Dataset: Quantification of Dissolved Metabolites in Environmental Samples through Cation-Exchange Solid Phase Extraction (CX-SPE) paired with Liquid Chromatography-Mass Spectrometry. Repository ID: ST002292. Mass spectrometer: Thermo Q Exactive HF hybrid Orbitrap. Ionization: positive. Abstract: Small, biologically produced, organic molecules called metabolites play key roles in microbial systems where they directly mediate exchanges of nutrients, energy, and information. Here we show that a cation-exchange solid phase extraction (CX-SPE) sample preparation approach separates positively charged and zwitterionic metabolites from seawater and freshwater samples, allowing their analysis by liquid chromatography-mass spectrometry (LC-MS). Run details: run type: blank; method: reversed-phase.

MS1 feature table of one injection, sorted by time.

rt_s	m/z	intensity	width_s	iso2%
456	370.202	6.5e4	11	-
456	183.140	5.3e4	14	-
456	193.564	5.0e4	3	-
457	181.048	1.2e5	70	-
457	214.943	7.9e4	97	-
457	242.081	5.5e4	3	-
457	108.081	7.3e4	84	-
457	92.523	5.2e4	7	-
458	143.011	2.8e5	140	-
458	124.544	3.6e5	100	-
458	141.014	8.1e4	118	-
459	109.522	1.2e5	100	-
459	209.987	7.6e4	103	-
459	288.939	7.5e4	141	-
459	114.559	7.3e4	36	-
459	94.547	8.2e4	4	-
460	209.076	3.4e5	2	-
460	214.180	1.5e5	21	-
460	116.015	9.2e4	57	-
460	168.050	1.4e5	1	-
460	253.041	1.1e5	3	-
461	211.116	1.2e5	3	-
461	267.118	6.0e4	1	-
461	180.575	3.7e5	5	-
461	168.050	3.1e5	2	-
461	201.043	1.5e5	2	-
461	384.040	1.2e5	6	-
461	388.996	7.1e4	2	-
462	181.072	3.3e5	6	-
462	200.045	3.1e5	5	-
462	237.000	2.7e5	6	-
462	210.572	2.6e5	6	-
462	200.586	2.5e5	6	-
462	404.583	2.3e5	4	-
462	296.038	1.9e5	4	-
462	202.043	1.7e5	4	-
462	263.580	1.4e5	3	-
462	283.006	1.4e5	6	-
462	159.560	1.2e5	6	-
462	168.546	1.2e5	5	-
462	526.145	1.2e5	3	-
462	342.103	1.1e5	2	-
462	195.550	1.0e5	5	-
462	278.085	1.0e5	3	-
462	91.029	9.9e4	7	-
462	503.093	9.7e4	4	-
462	409.057	9.0e4	4	-
462	255.076	8.1e4	4	-
462	293.168	7.1e4	11	-
462	271.096	6.5e4	4	-
462	228.232	6.2e4	4	-
462	501.096	3.1e5	3	-
462	255.116	2.9e5	3	-
462	197.048	2.3e5	4	-
462	345.086	2.2e5	4	-
462	321.050	2.0e5	6	-
462	362.615	2.0e5	4	-
462	354.033	1.8e5	5	-
462	217.097	1.8e5	3	-
462	255.011	1.6e5	6	-
462	392.636	1.6e5	2	-
462	316.053	1.5e5	4	-
462	462.154	1.4e5	2	-
462	252.046	1.2e5	5	-
462	192.057	1.1e5	5	-
462	554.099	1.1e5	4	-
462	397.086	1.0e5	3	-
462	363.112	9.9e4	3	-
462	356.092	9.9e4	2	-
462	255.573	9.2e4	4	-
462	449.656	9.1e4	3	-
462	91.042	9.1e4	4	-
462	450.141	9.0e4	2	-
462	213.859	8.2e4	3	-
462	330.059	7.9e4	5	-
462	183.989	6.9e4	7	-
462	283.095	6.7e4	3	-
462	583.149	6.5e4	2	-
462	177.055	2.8e5	3	-
462	369.102	2.6e5	2	-
462	489.147	2.5e5	3	-
462	491.110	2.5e5	3	-
462	373.099	2.4e5	2	-
462	425.097	2.3e5	4	-
462	288.071	2.2e5	3	-
462	450.083	2.2e5	4	-
462	329.040	2.1e5	6	-
462	209.578	2.1e5	4	-
462	281.078	2.0e5	3	-
462	348.610	2.0e5	2	-
462	323.091	1.9e5	4	-
462	331.616	1.8e5	3	-
462	453.628	1.6e5	2	-
462	487.152	1.6e5	2	-
462	444.199	1.5e5	4	-
462	217.561	1.4e5	3	-
462	216.561	1.2e5	4	-
462	200.038	1.1e5	3	-
462	296.599	1.1e5	2	-
462	347.591	1.1e5	2	-
462	303.589	1.0e5	2	-
462	312.943	9.9e4	4	-
462	296.000	9.3e4	4	-
462	213.797	9.3e4	3	-
462	399.569	6.2e4	2	-
462	97.077	6.1e4	7	-
462	334.090	6.0e4	3	-
462	180.951	5.4e4	13	-
463	317.091	3.1e5	4	-
463	195.050	2.9e5	5	-
463	287.071	2.8e5	3	-
463	364.118	2.7e5	4	-
463	511.627	2.3e5	2	-
463	295.601	2.2e5	3	-
463	372.101	2.2e5	3	-
463	382.043	1.9e5	6	-
463	286.614	1.8e5	2	-
463	314.090	1.7e5	5	-
463	382.091	1.6e5	3	-
463	159.011	1.5e5	3	-
463	343.090	1.5e5	4	-
463	355.613	1.4e5	3	-
463	245.588	1.3e5	4	-
463	159.027	1.2e5	3	-
463	367.106	1.2e5	2	-
463	261.563	1.1e5	3	-
463	252.973	1.1e5	5	-
463	455.130	1.1e5	3	-
463	612.652	1.0e5	3	-
463	255.102	1.0e5	3	-
463	185.559	9.7e4	3	-
463	556.096	9.5e4	5	-
463	283.593	9.2e4	4	-
463	184.540	8.6e4	4	-
463	556.682	8.1e4	1	-
463	357.079	7.6e4	4	-
463	384.088	7.2e4	3	-
463	181.573	7.0e4	6	-
463	195.102	5.3e4	6	-
463	340.067	4.9e4	2	-
463	341.601	3.0e5	3	-
463	168.050	3.0e5	3	-
463	223.000	2.9e5	4	-
463	315.096	2.6e5	4	-
463	119.063	2.0e5	3	-
463	246.058	1.9e5	2	-
463	197.046	1.7e5	4	-
463	458.129	1.4e5	2	-
463	343.062	1.3e5	4	-
463	341.017	1.2e5	3	-
463	506.110	1.2e5	4	-
463	354.089	1.2e5	5	-
463	197.565	1.1e5	5	-
463	560.673	1.0e5	2	-
463	323.047	9.8e4	4	-
463	433.083	9.5e4	3	-
463	214.320	9.2e4	4	-
463	405.085	9.2e4	2	-
463	341.615	8.2e4	2	-
463	386.999	8.0e4	6	-
463	142.000	7.4e4	3	-
463	215.980	6.7e4	5	-
463	356.086	6.5e4	3	-
463	453.134	5.9e4	2	-
463	159.025	5.8e4	4	-
463	97.065	5.4e4	25	-
463	254.574	2.9e5	5	-
463	372.063	2.8e5	7	-
463	283.074	2.1e5	3	-
463	175.535	1.9e5	5	-
463	190.560	1.5e5	5	-
463	617.666	1.5e5	3	-
463	286.095	1.4e5	4	-
463	198.046	1.3e5	3	-
463	371.085	1.3e5	4	-
463	91.055	1.2e5	5	-
463	374.098	9.0e4	2	-
463	388.996	6.2e4	4	-
464	341.065	2.1e5	5	-
464	147.035	1.3e5	5	-
464	170.027	1.3e5	5	-
464	369.621	9.1e4	3	-
464	332.117	8.4e4	2	-
464	169.545	8.0e4	6	-
464	343.014	5.9e4	4	-
464	391.065	5.4e4	3	-
464	212.074	1.7e5	8	-
464	303.076	1.7e5	6	-
464	110.522	1.6e5	2	-
464	371.070	1.4e5	6	-
464	233.565	1.2e5	4	-
464	152.042	1.1e5	6	-
464	282.020	1.1e5	2	-
464	180.544	1.9e5	6	-
464	318.556	1.4e5	5	-
464	324.033	1.3e5	6	-
464	195.138	8.5e4	5	-
464	200.067	5.9e4	4	-
464	102.128	5.6e4	13	-
464	280.993	5.5e4	34	-
464	230.085	5.0e4	12	-
465	348.275	2.2e5	4	-
465	180.573	1.8e5	6	-
465	219.101	1.1e5	3	-
465	264.047	7.6e4	6	-
465	200.547	6.3e4	2	-
465	356.059	5.1e4	3	-
465	173.060	4.9e4	31	-
465	295.227	1.0e5	4	-
465	171.993	9.1e4	83	-
465	181.014	6.2e4	6	-
465	203.107	6.1e4	5	-
465	228.062	1.9e5	7	-
465	227.070	1.3e5	3	-
465	350.175	1.1e5	9	-
465	152.036	9.9e4	227	-
465	331.037	7.5e4	4	-
465	334.180	6.3e4	7	-
465	102.092	1.9e5	16	-
465	253.041	1.2e5	3	-
465	232.528	7.5e4	2	-
466	111.538	5.4e4	4	-
466	177.091	2.8e5	4	-
466	208.079	1.5e5	3	-
466	129.052	6.7e4	55	-
466	277.155	5.4e4	2	-
466	315.149	1.3e5	13	-
466	126.990	8.1e4	128	-
466	174.995	6.1e4	87	-
466	146.079	5.6e4	55	-
466	135.044	5.6e4	85	-
467	176.014	7.1e4	63	-
467	99.532	9.2e4	4	-
467	131.974	7.2e4	35	-
467	120.024	5.6e4	26	-
467	178.123	5.5e4	63	-
467	277.018	1.9e5	13	-
467	258.207	1.6e5	3	-
467	260.114	5.1e4	22	-
467	235.133	5.1e4	2	-
467	124.046	5.1e4	2	-
468	185.115	6.4e4	48	-
468	278.011	1.5e5	13	-
468	102.041	1.2e5	9	-
468	144.138	6.6e4	24	-
468	251.128	5.2e4	5	-
468	253.086	5.1e4	6	-
468	102.028	1.0e5	6	-
468	148.019	7.9e4	61	-
468	478.151	7.0e4	6	-
469	193.564	3.2e5	3	-
469	268.064	1.4e5	14	-
469	270.153	1.3e5	4	-
469	242.121	9.9e4	3	-
469	167.999	9.8e4	249	-
470	219.138	2.2e5	3	-
470	320.165	7.0e4	10	-
470	406.148	6.4e4	4	-
470	180.990	5.8e4	95	-
471	181.065	9.4e4	3	-
471	189.091	6.9e4	4	-
472	265.104	5.5e4	3	-
472	185.173	5.5e4	23	-
472	184.003	1.1e5	391	-
472	167.549	2.1e5	24	-
472	141.051	1.4e5	130	-
473	152.995	1.8e5	329	-
473	262.238	9.2e4	14	-
473	209.077	1.8e5	4	-
473	272.186	1.4e5	4	-
473	300.217	7.2e4	4	-
473	268.882	5.0e4	39	-
473	208.596	6.5e4	4	-
474	199.169	6.3e4	7	-
474	181.014	5.3e4	6	-
474	111.021	3.4e5	3	-
474	283.097	1.4e5	3	-
475	193.564	3.6e5	5	-
475	172.170	3.0e5	3	-
475	364.191	1.3e5	5	-
475	130.522	5.8e4	13	-
475	232.154	5.1e4	56	-
475	220.079	6.5e4	52	-
475	217.123	5.4e4	5	-
475	186.185	1.9e5	3	-
475	287.106	8.3e4	4	-
475	558.141	4.9e4	6	-
476	315.138	6.5e4	3	-
476	266.173	1.7e5	5	-
476	289.249	1.5e5	4	-
476	198.185	1.1e5	6	-
476	182.599	6.9e4	4	-
476	282.113	6.0e4	3	-
476	180.175	5.9e4	6	-
476	364.155	5.5e4	9	-
476	183.989	5.4e4	7	-
477	319.139	5.6e4	3	-
477	111.522	5.2e4	9	-
477	331.133	1.5e5	5	-
477	269.147	1.0e5	4	-
477	153.993	7.0e4	263	-
478	153.033	9.7e4	265	-
478	176.083	9.6e4	2	-
478	351.160	9.0e4	3	-
478	384.181	8.1e4	6	-
478	209.077	1.4e5	8	-
478	102.028	1.3e5	20	-
478	196.597	1.1e5	3	-
478	247.166	7.7e4	6	-
478	167.143	6.4e4	3	-
478	122.539	5.7e4	20	-
478	231.159	2.5e5	3	-
478	306.026	1.2e5	7	-
478	213.149	7.8e4	3	-
479	124.041	1.4e5	102	-
479	190.050	2.3e5	5	-
479	268.155	2.0e5	4	-
479	192.565	1.6e5	4	-
479	155.529	5.3e4	4	-
479	157.047	5.1e4	20	-
480	232.191	7.5e4	9	-
480	121.029	5.6e4	6	-
480	179.107	2.2e5	4	-
480	172.052	5.7e4	4	-
480	176.042	5.5e4	6	-
480	116.002	2.2e5	118	-
480	319.133	1.1e5	5	-
480	222.092	6.3e4	3	-
480	429.221	5.9e4	3	-
480	150.014	5.7e4	48	-
480	354.170	5.7e4	6	-
481	421.049	1.6e5	8	37
481	205.123	4.9e4	14	-
481	220.070	6.8e4	4	-
481	210.058	5.9e4	83	-
481	183.988	5.6e4	3	-
482	99.988	5.3e4	186	-
482	98.513	2.5e5	203	-
482	215.165	8.5e4	3	-
483	211.054	1.7e5	3	-
483	198.527	5.6e4	3	-
483	249.091	5.3e4	2	-
483	151.005	5.0e4	5	-
483	219.048	2.4e5	3	-
483	267.102	6.0e4	4	-
483	243.102	5.6e4	12	-
483	225.091	1.2e5	34	-
483	187.546	9.9e4	3	-
483	264.106	6.1e4	3	-
483	182.552	5.6e4	3	-
484	239.107	6.5e4	3	-
484	478.151	1.1e5	4	-
484	331.191	8.9e4	5	-
485	94.546	1.4e5	5	-
485	92.523	6.1e4	19	-
486	321.112	5.9e4	3	-
487	252.244	1.9e5	11	-
487	336.160	8.2e4	6	-
487	281.999	7.7e4	3	-
487	225.543	5.4e4	2	-
487	102.092	1.6e5	12	-
487	284.128	9.9e4	13	-
487	255.102	6.5e4	3	-
487	222.999	6.5e4	11	-
487	616.146	5.9e4	3	-
488	199.988	2.4e5	124	-
488	278.175	9.9e4	3	-
488	267.207	7.7e4	16	-
488	245.117	5.5e4	4	-
488	315.149	1.0e5	12	-
488	175.112	5.0e4	5	-
489	181.090	2.1e5	37	-
489	209.077	1.5e5	8	-
489	223.163	1.3e5	52	-
489	285.149	5.3e4	3	-
490	267.138	7.2e4	4	-
490	111.522	5.3e4	2	-
490	256.191	5.2e4	4	-
490	284.222	5.2e4	4	-
490	239.164	1.3e5	3	-
490	111.537	8.9e4	32	-
491	160.577	5.6e4	11	-
491	155.991	7.7e4	150	-
491	227.203	6.9e4	15	-
491	187.546	8.7e4	3	-
492	142.123	5.0e4	18	-
492	200.570	2.6e5	3	-
493	221.084	2.7e5	3	-
493	186.019	6.3e4	77	-
493	201.091	9.3e4	3	-
493	125.038	1.8e5	262	-
493	183.140	7.7e4	39	-
494	94.546	1.2e5	12	-
494	116.053	6.9e4	61	-
494	247.178	5.4e4	21	-
494	272.186	5.8e4	3	-
494	199.169	5.1e4	3	-
495	325.126	6.8e4	21	-
495	102.041	1.4e5	11	-
495	257.168	1.2e5	18	-
